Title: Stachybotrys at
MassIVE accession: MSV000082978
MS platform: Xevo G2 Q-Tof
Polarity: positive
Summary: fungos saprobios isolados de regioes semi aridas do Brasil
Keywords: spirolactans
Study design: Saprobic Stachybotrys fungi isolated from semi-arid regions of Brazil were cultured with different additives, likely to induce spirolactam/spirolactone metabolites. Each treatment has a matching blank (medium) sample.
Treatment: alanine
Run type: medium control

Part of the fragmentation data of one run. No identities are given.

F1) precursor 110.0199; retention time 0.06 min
87.004/100, 96.009/82, 99.948/68, 90.947/33, 55.934/32, 72.937/18, 81.936/11, 86.006/10, 97.009/8, 110.021/7

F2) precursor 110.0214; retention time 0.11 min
87.004/100, 96.009/52, 99.948/39, 90.948/29, 55.934/24, 72.937/21, 100.944/12, 77.999/9, 110.020/9, 81.937/7

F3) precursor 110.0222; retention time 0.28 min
87.004/100, 96.009/79, 99.948/70, 90.948/44, 55.934/35, 72.937/26, 86.006/15, 81.936/14, 100.943/11, 110.019/10

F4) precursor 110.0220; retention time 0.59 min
87.004/100, 96.009/81, 99.948/81, 90.947/35, 55.935/33, 72.936/16, 98.007/14, 110.020/13, 86.006/10, 81.937/9

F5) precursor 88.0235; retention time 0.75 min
55.934/100, 72.937/36, 81.937/34, 86.005/23, 70.940/12, 80.938/12, 70.013/11, 57.934/10, 56.966/8, 55.971/5

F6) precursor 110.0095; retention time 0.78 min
87.004/100, 96.008/89, 99.948/68, 55.934/60, 72.937/34, 90.947/31, 106.014/24, 86.006/19, 78.000/13, 57.934/12

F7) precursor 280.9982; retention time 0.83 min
174.968/100, 136.064/39, 149.024/25, 203.054/22, 279.094/20, 98.974/17, 132.957/16, 186.967/15, 170.975/15, 198.966/14

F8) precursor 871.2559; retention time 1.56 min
351.020/100, 611.136/46, 353.016/29, 612.139/21, 613.134/18, 352.023/15, 614.137/10, 354.016/7, 349.023/6, 333.054/6

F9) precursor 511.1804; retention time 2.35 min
511.175/100, 211.145/50, 319.052/27, 321.046/24, 258.033/16, 137.025/15, 212.146/13, 136.062/13, 138.129/13, 337.061/13

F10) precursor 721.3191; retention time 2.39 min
511.176/100, 319.050/88, 513.173/34, 512.178/33, 321.047/29, 301.040/26, 337.061/15, 320.054/12, 514.177/11, 303.036/11

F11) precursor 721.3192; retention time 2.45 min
511.176/100, 319.050/81, 513.174/28, 512.180/27, 301.040/25, 321.048/24, 320.054/13, 337.060/11, 514.175/8, 342.066/7

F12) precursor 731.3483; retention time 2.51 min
521.205/100, 329.079/52, 493.210/44, 522.205/24, 311.068/19, 285.090/18, 330.085/12, 494.213/12, 475.201/11, 516.223/9

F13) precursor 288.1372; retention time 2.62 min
211.144/100, 195.076/60, 125.071/45, 70.065/25, 153.066/18, 212.148/12, 132.043/9, 154.072/8, 196.079/8, 79.021/7

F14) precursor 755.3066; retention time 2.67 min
335.025/100, 545.161/47, 337.023/38, 336.027/23, 547.160/17, 546.162/16, 511.180/12, 319.050/11, 317.057/7, 512.182/5

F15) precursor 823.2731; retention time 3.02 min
335.024/100, 579.145/38, 337.022/32, 336.027/18, 580.146/15, 581.143/12, 376.051/6, 333.029/5, 338.024/5, 317.058/5

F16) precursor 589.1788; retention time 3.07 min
317.059/100, 345.052/91, 245.128/46, 299.049/39, 543.172/28, 346.054/26, 544.175/15, 318.062/15, 301.067/14, 246.125/10

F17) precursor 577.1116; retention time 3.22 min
335.023/100, 350.995/91, 352.993/32, 374.004/26, 376.048/22, 299.060/17, 336.029/16, 317.064/16, 245.131/15, 337.024/15

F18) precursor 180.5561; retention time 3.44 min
97.968/100, 56.942/63, 113.963/49, 98.983/29, 131.973/22, 141.957/21, 174.985/17, 155.976/14, 159.968/14, 134.099/12

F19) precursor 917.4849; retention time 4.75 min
383.228/100, 917.477/46, 229.153/26, 627.351/26, 384.230/22, 286.175/17, 245.128/12, 628.353/11, 218.140/10, 388.185/9

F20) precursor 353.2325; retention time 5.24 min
353.229/100, 238.103/21, 336.178/19, 130.066/12, 129.065/12, 92.058/10, 105.070/10, 311.067/10, 180.117/10, 167.087/10

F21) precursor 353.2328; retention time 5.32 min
353.228/100, 67.055/15, 81.070/15, 119.086/15, 250.857/12, 144.048/11, 157.101/11, 289.094/11, 305.049/11, 166.124/10

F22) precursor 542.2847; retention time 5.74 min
70.065/100, 437.209/93, 213.086/92, 155.080/84, 183.148/76, 136.075/70, 437.719/44, 217.134/42, 185.090/38, 486.230/37

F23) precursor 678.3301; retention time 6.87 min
325.128/100, 326.203/96, 183.148/53, 563.261/49, 564.259/40, 258.051/37, 450.175/36, 353.125/30, 211.141/30, 678.323/24

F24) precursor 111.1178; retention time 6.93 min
87.004/100, 99.948/79, 96.008/50, 55.934/45, 108.958/22, 72.936/21, 90.948/19, 57.935/9, 77.998/9, 100.942/9

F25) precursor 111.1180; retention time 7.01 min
87.003/100, 96.009/81, 55.934/54, 99.947/53, 108.959/34, 90.947/28, 72.936/25, 105.015/14, 81.937/11, 106.013/9

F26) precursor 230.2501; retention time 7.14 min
230.249/100, 101.060/20, 167.955/16, 212.237/16, 55.054/15, 100.944/15, 169.952/14, 101.948/13, 113.965/13, 109.062/13

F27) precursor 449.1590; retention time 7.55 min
426.140/100, 444.149/100, 427.136/32, 449.155/29, 445.149/22, 91.053/14, 180.996/12, 199.018/12, 446.190/12, 424.146/11

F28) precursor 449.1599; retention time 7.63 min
426.141/100, 444.149/92, 91.053/29, 427.143/29, 421.132/22, 445.155/22, 449.157/16, 357.144/15, 189.034/14, 446.156/14

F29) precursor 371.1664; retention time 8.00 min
371.163/100, 346.213/8, 328.201/7, 71.086/6, 355.230/5, 289.041/5, 369.378/5, 98.969/4, 196.001/4, 263.244/4

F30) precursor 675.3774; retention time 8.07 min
349.181/100, 367.193/40, 350.187/23, 390.211/21, 532.262/9, 440.150/9, 673.337/8, 371.161/8, 503.731/7, 387.137/6

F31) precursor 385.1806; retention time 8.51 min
385.177/100, 159.081/13, 342.221/11, 327.078/10, 360.223/8, 333.125/7, 159.010/7, 324.319/7, 139.004/7, 84.960/6

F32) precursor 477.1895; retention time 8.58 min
454.170/100, 472.181/94, 455.173/28, 449.164/27, 477.184/26, 473.185/25, 436.161/22, 474.181/18, 442.666/16, 187.021/16

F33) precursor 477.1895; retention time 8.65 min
454.171/100, 472.181/97, 477.184/33, 455.170/31, 473.181/22, 474.177/22, 449.165/19, 203.050/17, 162.985/17, 240.964/16

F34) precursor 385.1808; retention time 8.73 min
385.177/100, 360.231/4, 361.221/4, 344.147/4, 154.121/3, 129.986/3, 171.900/3, 324.215/3, 82.066/3, 130.067/3

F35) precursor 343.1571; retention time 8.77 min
163.075/100, 105.034/85, 164.080/11, 171.009/9, 106.038/8, 167.070/6, 317.174/5

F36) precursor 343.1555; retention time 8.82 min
163.075/100, 105.034/80, 164.077/11, 106.038/5, 341.225/4

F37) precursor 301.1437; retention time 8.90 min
301.141/100, 245.074/14, 105.067/11, 106.084/10, 276.156/10, 227.203/9, 81.068/8, 95.087/7, 240.229/7, 97.991/7

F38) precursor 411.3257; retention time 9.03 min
411.324/100, 191.107/81, 173.096/71, 393.312/31, 69.069/17, 125.132/16, 149.023/15, 256.931/12, 394.318/12, 215.141/12

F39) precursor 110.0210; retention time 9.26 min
96.009/100, 87.004/89, 99.948/79, 90.947/53, 55.934/50, 97.010/31, 72.936/31, 106.016/26, 57.934/23, 110.018/13

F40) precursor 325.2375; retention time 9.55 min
325.237/100, 69.069/31, 285.276/26, 103.076/26, 82.943/23, 254.188/20, 323.213/19, 293.222/17, 85.996/16, 111.043/15

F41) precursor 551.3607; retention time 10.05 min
551.355/100, 298.347/4, 465.248/3, 142.060/3, 271.150/3, 127.038/3, 199.095/2, 543.390/2, 549.383/2, 466.246/2

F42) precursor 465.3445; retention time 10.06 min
227.201/100, 463.302/61, 228.203/33, 225.043/11, 59.049/5, 361.301/4, 132.102/4, 209.132/4

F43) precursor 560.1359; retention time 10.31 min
560.131/100, 374.100/6, 223.057/4, 543.383/4, 331.283/3, 87.045/3, 224.061/3, 185.083/3, 359.066/3, 227.040/3

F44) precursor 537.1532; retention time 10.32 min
371.100/100, 355.069/72, 223.063/72, 299.062/49, 225.043/44, 285.010/40, 372.102/25, 356.071/23, 73.046/17, 267.000/15

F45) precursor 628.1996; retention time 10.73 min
371.101/100, 223.063/63, 299.061/45, 355.069/38, 372.101/36, 285.010/30, 445.118/27, 225.043/25, 373.098/22, 446.118/15

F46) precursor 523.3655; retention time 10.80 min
523.360/100, 225.042/50, 223.063/46, 299.061/22, 207.032/14, 300.063/10, 301.061/10, 227.039/10, 226.042/9, 224.064/9

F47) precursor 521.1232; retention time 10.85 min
223.063/100, 225.043/85, 299.062/68, 207.032/22, 224.064/18, 300.062/16, 226.043/14, 281.050/12, 301.058/9, 297.084/5

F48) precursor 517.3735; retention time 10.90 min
517.370/100, 515.356/27, 223.063/19, 225.042/19, 299.063/14, 281.052/5, 283.031/4, 207.033/3, 149.044/3, 297.081/3

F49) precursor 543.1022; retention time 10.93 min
543.097/100, 503.316/11, 224.062/10, 157.086/8, 541.374/8, 303.060/6, 540.861/6, 179.003/5, 133.064/5, 225.045/5

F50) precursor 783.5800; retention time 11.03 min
393.297/100, 413.266/51, 394.301/27, 414.271/13, 747.523/5, 301.142/5, 395.304/4

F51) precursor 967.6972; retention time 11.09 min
967.687/100, 579.360/4, 965.633/3, 269.118/2, 454.295/2, 312.293/2, 964.747/2, 275.200/2, 377.320/2, 288.325/2

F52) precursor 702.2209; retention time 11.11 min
371.100/100, 223.063/57, 445.119/51, 299.062/47, 355.070/45, 372.103/34, 285.010/32, 297.081/28, 446.120/27, 359.029/26

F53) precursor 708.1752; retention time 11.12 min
708.169/100, 373.097/11, 223.065/7, 374.099/6, 447.119/6, 301.056/5, 372.103/5, 357.069/4, 73.046/4, 448.113/4

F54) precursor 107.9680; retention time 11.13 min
87.004/100, 99.947/96, 72.936/49, 96.007/48, 90.947/27, 77.997/18, 55.935/18, 100.941/18, 81.935/17, 97.952/17

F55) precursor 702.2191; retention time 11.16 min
371.101/100, 445.119/57, 223.064/55, 299.062/51, 355.071/49, 372.101/36, 285.010/31, 359.029/26, 446.120/22, 225.044/21

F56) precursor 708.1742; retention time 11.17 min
708.168/100, 373.099/9, 447.115/8, 301.059/6, 372.102/6, 706.459/5, 356.072/5, 357.064/5, 374.099/5, 446.124/5

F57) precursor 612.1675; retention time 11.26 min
299.062/100, 297.083/72, 223.063/67, 355.069/66, 225.043/55, 281.050/30, 300.062/28, 356.069/18, 298.083/17, 371.101/17

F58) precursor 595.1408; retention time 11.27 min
299.062/100, 355.070/49, 297.082/48, 225.042/34, 223.064/30, 281.051/30, 300.062/26, 356.070/17, 285.010/16, 298.083/13

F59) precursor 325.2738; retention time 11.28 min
325.272/100, 95.084/7, 113.058/4, 105.069/4, 282.108/4, 98.986/4, 208.030/4, 303.285/4, 180.083/4, 184.110/4

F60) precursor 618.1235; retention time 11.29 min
618.119/100, 301.060/6, 225.061/4, 357.067/4, 223.064/4, 297.082/4, 175.133/4, 299.079/3, 227.039/3, 615.493/3

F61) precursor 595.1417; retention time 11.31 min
299.062/100, 297.082/52, 355.069/51, 225.043/37, 223.063/36, 281.050/25, 300.062/24, 356.071/15, 282.051/13, 301.060/13

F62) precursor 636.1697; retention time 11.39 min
355.069/100, 285.008/52, 633.441/31, 634.460/25, 299.062/25, 357.069/23, 167.055/22, 634.091/22, 563.068/22, 359.029/19

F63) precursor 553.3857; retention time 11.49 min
553.380/100, 551.633/22, 503.107/14, 299.064/10, 504.109/8, 550.626/7, 281.048/7, 551.397/6, 298.343/5, 214.155/5

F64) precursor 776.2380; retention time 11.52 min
371.100/100, 355.068/73, 299.061/53, 445.119/46, 223.064/41, 372.101/36, 359.028/33, 285.010/28, 356.069/26, 776.229/23

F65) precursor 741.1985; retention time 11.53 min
381.298/100, 299.061/61, 503.107/41, 382.301/28, 429.086/23, 167.055/23, 504.106/18, 359.027/17, 239.095/17, 149.044/16

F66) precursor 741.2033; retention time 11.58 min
381.297/100, 299.062/60, 503.105/36, 429.087/27, 382.301/26, 239.094/23, 504.109/18, 167.054/18, 355.070/18, 149.044/15

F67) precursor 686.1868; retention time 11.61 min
299.062/100, 371.101/83, 223.063/78, 686.183/63, 355.069/58, 225.041/51, 297.082/33, 285.009/32, 372.103/30, 356.069/29

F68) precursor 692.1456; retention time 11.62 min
692.137/100, 357.067/7, 690.178/7, 223.065/6, 300.063/4, 225.059/4, 302.066/4, 73.045/4, 689.463/4, 689.179/4

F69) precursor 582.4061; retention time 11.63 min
582.401/100, 59.048/4, 167.054/4, 214.153/3, 580.423/3, 565.540/3, 311.092/2, 185.135/2, 266.289/2, 223.890/2

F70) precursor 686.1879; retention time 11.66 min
371.101/100, 355.070/64, 299.062/59, 223.064/52, 372.101/37, 225.043/36, 285.010/32, 686.181/29, 356.070/25, 297.082/21

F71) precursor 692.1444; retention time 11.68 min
692.138/100, 373.098/10, 374.099/9, 357.067/8, 372.100/6, 375.093/5, 223.063/4, 689.176/4, 358.066/4, 371.101/4

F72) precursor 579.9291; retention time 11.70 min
214.153/100, 173.155/73, 115.110/53, 243.172/49, 185.133/38, 289.238/33, 579.930/33, 355.064/30, 59.048/28, 272.197/26

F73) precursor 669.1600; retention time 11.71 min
355.069/100, 371.100/72, 299.062/48, 356.071/41, 285.010/36, 223.064/31, 372.102/23, 297.081/23, 225.043/19, 357.067/18

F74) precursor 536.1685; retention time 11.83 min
299.062/100, 503.107/47, 167.055/28, 300.063/26, 281.051/24, 149.045/24, 415.035/19, 504.106/17, 519.137/16, 536.166/14

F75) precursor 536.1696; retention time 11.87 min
299.062/100, 503.106/42, 300.062/26, 167.055/25, 504.107/23, 281.051/22, 149.044/20, 519.138/17, 415.036/17, 505.106/14

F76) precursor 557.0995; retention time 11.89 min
557.092/100, 129.987/13, 343.986/3, 555.425/2, 226.044/2, 471.344/2, 381.298/2, 81.069/2, 287.006/1, 554.504/1

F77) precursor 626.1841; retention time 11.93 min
355.069/100, 626.178/65, 237.079/65, 299.062/28, 577.126/28, 356.070/22, 578.126/18, 73.046/16, 239.094/16, 181.071/15

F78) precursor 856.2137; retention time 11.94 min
856.205/100, 357.069/6, 356.071/5, 373.093/4, 372.099/4, 853.262/4, 375.098/3, 223.063/3, 448.119/3, 358.072/3

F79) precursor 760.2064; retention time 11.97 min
760.200/100, 371.101/95, 299.061/86, 223.063/75, 355.070/63, 225.043/39, 372.101/30, 285.008/27, 281.051/25, 356.071/25

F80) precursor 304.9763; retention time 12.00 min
129.988/100, 91.054/28, 85.998/11, 62.981/8, 82.075/8, 186.187/7, 147.997/7, 303.199/7, 80.950/7, 121.064/7

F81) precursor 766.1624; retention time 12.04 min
766.155/100, 373.098/10, 763.199/10, 223.063/8, 357.068/7, 372.099/6, 301.058/6, 764.197/5, 299.064/5, 374.100/5

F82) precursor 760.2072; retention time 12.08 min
371.101/100, 355.070/56, 223.063/48, 372.101/42, 299.062/38, 760.200/32, 285.010/29, 445.118/23, 225.043/19, 356.070/19

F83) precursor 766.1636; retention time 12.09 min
766.155/100, 373.098/9, 374.099/8, 372.103/5, 763.197/5, 371.101/5, 358.069/4, 357.067/4, 223.064/4, 447.120/3

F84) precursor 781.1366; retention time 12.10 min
781.130/100, 778.569/4, 778.518/3, 779.540/2, 779.015/2, 779.209/2, 129.987/2, 779.586/2, 779.173/2, 640.937/1

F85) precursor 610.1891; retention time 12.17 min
355.070/100, 610.184/93, 239.094/41, 299.061/33, 356.070/31, 285.010/28, 167.055/24, 73.046/22, 149.044/17, 357.068/16

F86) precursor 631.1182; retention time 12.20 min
631.113/100, 129.987/1, 135.002/1, 628.366/1, 404.121/1, 629.371/1, 214.155/1, 629.481/1, 628.474/1, 457.319/1

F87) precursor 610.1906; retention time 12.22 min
355.070/100, 610.184/90, 299.062/39, 239.095/36, 285.010/32, 356.070/32, 73.047/27, 167.055/22, 149.044/18, 91.057/17

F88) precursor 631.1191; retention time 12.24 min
631.113/100, 129.986/1, 629.382/1, 628.381/1, 214.154/1, 173.150/1, 629.435/1, 405.128/1

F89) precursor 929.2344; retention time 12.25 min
929.224/100, 356.074/5, 447.116/4, 355.067/4, 129.988/4, 927.280/4, 223.062/3, 265.959/3, 299.063/3, 304.973/3

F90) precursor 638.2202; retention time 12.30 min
214.153/100, 638.213/64, 636.109/64, 115.111/48, 129.987/45, 311.292/39, 371.241/35, 635.431/34, 283.262/33, 252.959/33
